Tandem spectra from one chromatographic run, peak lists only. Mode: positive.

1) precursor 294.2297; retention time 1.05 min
m/z 72.087; 6 / 100.081; 3 / 107.054; 42 / 108.057; 3 / 112.118; 3 / 120.087; 4 / 121.068; 2 / 130.055; 3 / 136.080; 3 / 149.064; 9 / 150.063; 2 / 206.121; 100 / 207.124; 11 / 223.147; 3 / 277.195; 9

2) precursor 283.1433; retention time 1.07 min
m/z 84.086; 8 / 118.069; 19 / 120.086; 41 / 123.050; 5 / 130.069; 19 / 132.086; 17 / 134.065; 15 / 134.102; 5 / 136.078; 13 / 137.071; 4 / 142.070; 5 / 144.085; 19 / 146.065; 81 / 147.068; 6 / 150.058; 5 / 152.060; 5 / 154.035; 4 / 157.081; 8 / 158.087; 5 / 159.097; 17 / 162.095; 6 / 170.066; 11 / 175.092; 4 / 177.061; 5 / 178.101; 7 / 188.074; 100 / 203.086; 4 / 221.135; 4 / 281.150; 7

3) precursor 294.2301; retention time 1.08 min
m/z 72.087; 7 / 84.084; 2 / 100.080; 3 / 107.054; 33 / 108.056; 3 / 112.118; 2 / 120.085; 6 / 149.064; 7 / 206.121; 100 / 207.124; 12 / 277.195; 10 / 278.197; 2

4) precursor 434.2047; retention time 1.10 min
m/z 72.086; 9 / 112.043; 12 / 112.116; 11 / 127.091; 35 / 129.142; 8 / 146.031; 9 / 151.091; 10 / 159.062; 22 / 169.101; 100 / 170.105; 9 / 183.116; 10 / 193.050; 9 / 198.164; 8 / 201.073; 83 / 218.102; 8 / 235.059; 14 / 239.190; 8 / 240.175; 17 / 252.085; 8 / 257.200; 18 / 266.101; 11 / 267.186; 13 / 272.146; 31 / 273.151; 7 / 289.171; 21 / 304.118; 8 / 306.133; 20 / 323.159; 44 / 347.158; 8 / 374.171; 22 / 375.159; 9 / 392.181; 50 / 393.188; 10 / 406.194; 8 / 416.181; 24 / 417.165; 13

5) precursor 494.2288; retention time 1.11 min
m/z 169.102; 12 / 199.112; 100 / 231.084; 68 / 287.211; 16 / 319.182; 13 / 336.145; 21 / 353.173; 16 / 422.187; 32

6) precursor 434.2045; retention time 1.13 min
m/z 112.044; 7 / 112.116; 7 / 127.092; 36 / 129.144; 7 / 150.010; 7 / 151.093; 8 / 156.154; 7 / 159.063; 17 / 169.101; 100 / 170.104; 11 / 183.118; 12 / 193.049; 6 / 198.163; 5 / 201.073; 64 / 202.077; 9 / 218.099; 8 / 222.163; 8 / 235.060; 10 / 239.189; 7 / 240.174; 15 / 257.201; 23 / 266.099; 5 / 267.184; 7 / 272.145; 16 / 289.172; 16 / 304.117; 9 / 306.133; 14 / 323.159; 36 / 347.161; 10 / 374.172; 16 / 375.154; 7 / 389.170; 6 / 392.181; 33 / 393.186; 8 / 416.179; 18 / 417.170; 12

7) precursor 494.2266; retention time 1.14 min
m/z 156.082; 26 / 199.112; 75 / 231.082; 100 / 245.099; 22 / 309.083; 18 / 336.150; 24 / 353.164; 27 / 405.190; 19 / 422.190; 56 / 466.221; 23 / 491.246; 37

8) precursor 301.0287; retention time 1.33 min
m/z 84.085; 6 / 108.072; 16 / 109.078; 4 / 114.060; 5 / 116.074; 4 / 136.046; 5 / 164.082; 6 / 167.087; 5 / 169.066; 6 / 170.071; 4 / 184.079; 6 / 185.087; 37 / 186.093; 100 / 187.098; 8 / 191.975; 8 / 204.035; 10 / 206.035; 5 / 219.048; 10 / 220.055; 7 / 221.062; 55 / 222.066; 6 / 223.059; 17

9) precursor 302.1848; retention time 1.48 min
m/z 84.087; 15 / 86.103; 9 / 107.065; 12 / 108.073; 29 / 110.074; 6 / 116.074; 8 / 127.056; 7 / 130.091; 9 / 146.064; 17 / 158.097; 12 / 159.091; 8 / 169.066; 6 / 175.128; 9 / 185.087; 41 / 186.094; 100 / 187.095; 20 / 188.074; 26 / 204.037; 8 / 206.032; 5 / 215.145; 9 / 219.046; 6 / 221.063; 60 / 223.058; 18 / 233.992; 6 / 269.157; 6

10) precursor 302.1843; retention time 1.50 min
m/z 70.071; 5 / 84.051; 7 / 84.089; 8 / 86.102; 5 / 107.067; 18 / 108.074; 20 / 127.057; 9 / 129.107; 6 / 132.107; 5 / 146.064; 14 / 147.118; 6 / 150.057; 6 / 157.101; 7 / 158.090; 9 / 170.070; 7 / 185.086; 42 / 186.094; 100 / 187.095; 12 / 188.078; 18 / 201.132; 6 / 204.036; 14 / 215.140; 12 / 219.045; 5 / 221.061; 67 / 222.009; 6 / 222.066; 7 / 223.061; 15

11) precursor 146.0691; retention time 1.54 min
m/z 77.044; 10 / 84.087; 15 / 90.053; 5 / 91.060; 35 / 95.056; 8 / 100.119; 8 / 103.059; 11 / 105.050; 19 / 107.054; 60 / 108.056; 8 / 117.062; 17 / 118.070; 13 / 119.053; 7 / 128.054; 100 / 129.051; 36

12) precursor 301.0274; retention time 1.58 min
m/z 84.088; 8 / 107.063; 7 / 108.073; 23 / 129.108; 8 / 146.066; 6 / 159.081; 4 / 169.070; 4 / 185.086; 46 / 186.094; 100 / 187.095; 7 / 204.035; 15 / 219.048; 14 / 219.973; 4 / 221.062; 60 / 222.066; 5 / 223.059; 20 / 283.130; 4

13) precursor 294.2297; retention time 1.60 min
m/z 72.088; 8 / 84.049; 3 / 84.087; 3 / 86.103; 3 / 98.981; 3 / 103.059; 6 / 107.054; 30 / 120.085; 44 / 121.082; 3 / 126.058; 3 / 130.068; 3 / 130.090; 4 / 132.087; 3 / 147.050; 3 / 149.062; 8 / 159.093; 3 / 162.059; 4 / 178.092; 3 / 203.998; 12 / 206.093; 5 / 206.121; 100 / 207.127; 12 / 222.012; 14 / 223.146; 3 / 239.990; 3 / 240.018; 4 / 277.195; 6

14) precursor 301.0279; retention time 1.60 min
m/z 70.070; 3 / 84.087; 4 / 86.103; 3 / 107.067; 9 / 108.073; 13 / 132.105; 3 / 152.072; 3 / 155.083; 5 / 158.098; 4 / 159.081; 3 / 169.069; 6 / 170.073; 4 / 175.117; 3 / 181.999; 2 / 185.086; 40 / 186.093; 100 / 187.097; 16 / 204.034; 10 / 206.036; 4 / 219.047; 7 / 221.062; 53 / 222.068; 7 / 223.059; 13

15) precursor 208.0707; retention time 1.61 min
m/z 84.088; 3 / 91.059; 5 / 103.059; 5 / 107.052; 3 / 116.055; 6 / 117.063; 3 / 118.069; 10 / 128.054; 38 / 129.057; 6 / 134.061; 4 / 144.050; 16 / 146.064; 100 / 147.066; 7 / 148.045; 18 / 162.059; 36 / 163.064; 4 / 174.990; 5 / 184.974; 3

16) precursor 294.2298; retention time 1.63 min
m/z 72.089; 14 / 84.087; 6 / 103.059; 4 / 107.054; 36 / 108.057; 4 / 120.085; 22 / 123.093; 5 / 147.047; 3 / 147.085; 4 / 149.065; 8 / 204.002; 4 / 206.121; 100 / 207.122; 6 / 222.010; 6 / 252.175; 4 / 277.194; 11

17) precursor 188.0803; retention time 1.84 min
m/z 84.086; 6 / 91.060; 17 / 115.060; 42 / 116.067; 6 / 117.062; 12 / 118.070; 100 / 119.073; 5 / 141.064; 5 / 142.070; 32 / 143.077; 82 / 144.084; 26 / 145.088; 4 / 146.065; 35 / 155.060; 6 / 170.063; 14

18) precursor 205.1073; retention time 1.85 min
m/z 91.060; 6 / 115.059; 19 / 116.060; 3 / 117.063; 11 / 118.070; 90 / 119.071; 3 / 127.059; 3 / 130.069; 21 / 131.074; 2 / 132.085; 33 / 142.069; 17 / 143.077; 46 / 144.085; 38 / 145.088; 4 / 146.064; 100 / 147.068; 7 / 155.065; 4 / 159.096; 16 / 160.083; 4 / 162.057; 3 / 170.064; 17 / 171.067; 2 / 188.075; 17

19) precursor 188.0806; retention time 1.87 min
m/z 90.051; 2 / 91.059; 15 / 115.059; 41 / 116.063; 8 / 117.063; 13 / 118.070; 100 / 119.073; 8 / 142.069; 25 / 143.077; 89 / 144.085; 29 / 146.064; 40 / 147.066; 2 / 155.065; 6 / 170.063; 6

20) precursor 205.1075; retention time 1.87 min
m/z 91.060; 8 / 115.059; 23 / 117.063; 14 / 118.070; 95 / 119.074; 6 / 130.070; 19 / 131.075; 2 / 132.085; 33 / 133.087; 3 / 142.069; 26 / 143.078; 51 / 144.049; 3 / 144.085; 51 / 145.088; 4 / 146.064; 100 / 147.067; 7 / 155.064; 5 / 159.096; 18 / 160.079; 5 / 162.059; 2 / 170.063; 20 / 188.074; 15

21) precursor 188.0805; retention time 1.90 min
m/z 91.059; 22 / 92.063; 3 / 115.059; 38 / 116.065; 8 / 117.063; 17 / 118.070; 100 / 119.074; 6 / 128.056; 2 / 142.069; 28 / 143.077; 80 / 144.084; 30 / 146.064; 37 / 147.066; 3 / 155.065; 6 / 170.064; 12

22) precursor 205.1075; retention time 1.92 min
m/z 91.060; 9 / 115.059; 20 / 116.063; 4 / 117.063; 13 / 118.070; 100 / 119.073; 7 / 130.069; 18 / 131.075; 2 / 132.085; 32 / 142.069; 25 / 143.077; 52 / 144.085; 47 / 145.087; 4 / 146.064; 94 / 147.068; 6 / 155.065; 6 / 159.096; 17 / 160.080; 3 / 170.064; 16 / 188.075; 15

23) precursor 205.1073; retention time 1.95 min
m/z 91.060; 8 / 115.059; 20 / 116.063; 3 / 117.063; 15 / 118.070; 100 / 119.073; 7 / 130.070; 17 / 131.075; 2 / 132.085; 31 / 142.070; 24 / 143.077; 50 / 144.085; 45 / 145.088; 3 / 146.064; 89 / 147.068; 6 / 155.065; 5 / 159.096; 17 / 160.081; 3 / 170.064; 17 / 188.075; 14

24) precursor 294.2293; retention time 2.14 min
m/z 72.086; 5 / 100.079; 5 / 107.055; 38 / 108.059; 6 / 120.085; 7 / 130.088; 6 / 137.101; 5 / 149.063; 7 / 206.121; 100 / 207.128; 7 / 215.123; 14 / 249.136; 4 / 275.153; 10 / 277.191; 8

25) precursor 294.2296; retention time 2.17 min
m/z 72.088; 15 / 107.055; 62 / 110.076; 6 / 123.096; 6 / 127.102; 6 / 130.091; 7 / 137.096; 5 / 147.044; 7 / 149.062; 9 / 206.120; 100 / 207.125; 8 / 215.119; 10 / 257.140; 12 / 275.155; 10 / 276.155; 6 / 277.193; 15

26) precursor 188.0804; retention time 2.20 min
m/z 91.059; 17 / 115.059; 35 / 116.064; 7 / 117.063; 17 / 118.070; 100 / 119.073; 5 / 141.062; 2 / 142.069; 29 / 143.077; 70 / 144.084; 26 / 146.064; 31 / 147.068; 2 / 155.064; 5 / 170.064; 11

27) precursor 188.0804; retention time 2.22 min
m/z 91.060; 19 / 115.059; 39 / 116.064; 7 / 117.063; 16 / 118.070; 100 / 119.073; 5 / 142.069; 29 / 143.077; 78 / 144.084; 29 / 146.065; 35 / 155.065; 7 / 170.064; 9

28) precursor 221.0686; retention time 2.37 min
m/z 107.064; 15 / 108.073; 68 / 159.085; 9 / 160.085; 4 / 169.066; 7 / 170.076; 7 / 185.086; 79 / 186.094; 100 / 187.094; 9

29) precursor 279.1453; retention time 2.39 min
m/z 70.072; 9 / 84.087; 5 / 91.059; 23 / 100.082; 3 / 110.075; 5 / 116.075; 38 / 117.080; 3 / 118.068; 4 / 119.055; 21 / 120.085; 7 / 121.033; 4 / 123.082; 5 / 130.074; 3 / 130.093; 4 / 136.080; 100 / 137.085; 11 / 144.086; 6 / 146.061; 6 / 151.046; 4 / 156.082; 3 / 213.925; 3

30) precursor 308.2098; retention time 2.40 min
m/z 84.086; 22 / 86.101; 15 / 110.075; 16 / 120.086; 14 / 121.033; 28 / 126.097; 27 / 128.076; 17 / 136.080; 20 / 137.112; 100 / 138.116; 17 / 141.105; 15 / 147.116; 16 / 150.118; 22 / 162.062; 14 / 166.092; 17 / 167.038; 14 / 205.173; 22 / 220.181; 28 / 221.168; 49 / 262.194; 27 / 264.210; 96 / 265.211; 32 / 266.188; 73

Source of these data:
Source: Mus musculus
Acquired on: impact
Preparation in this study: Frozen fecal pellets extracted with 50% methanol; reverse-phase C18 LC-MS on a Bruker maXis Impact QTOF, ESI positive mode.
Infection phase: post
Latitude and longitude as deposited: 32.84 N, 117.26 W
Treatment: Trypanosoma cruzi infection (CL+Luc)
Material: feces
Extract: 50% methanol
Time: day 7 post-infection
Health: Chagas disease (infected)
Method: LC-MS C18 positive ESI, maXis Impact
Accession: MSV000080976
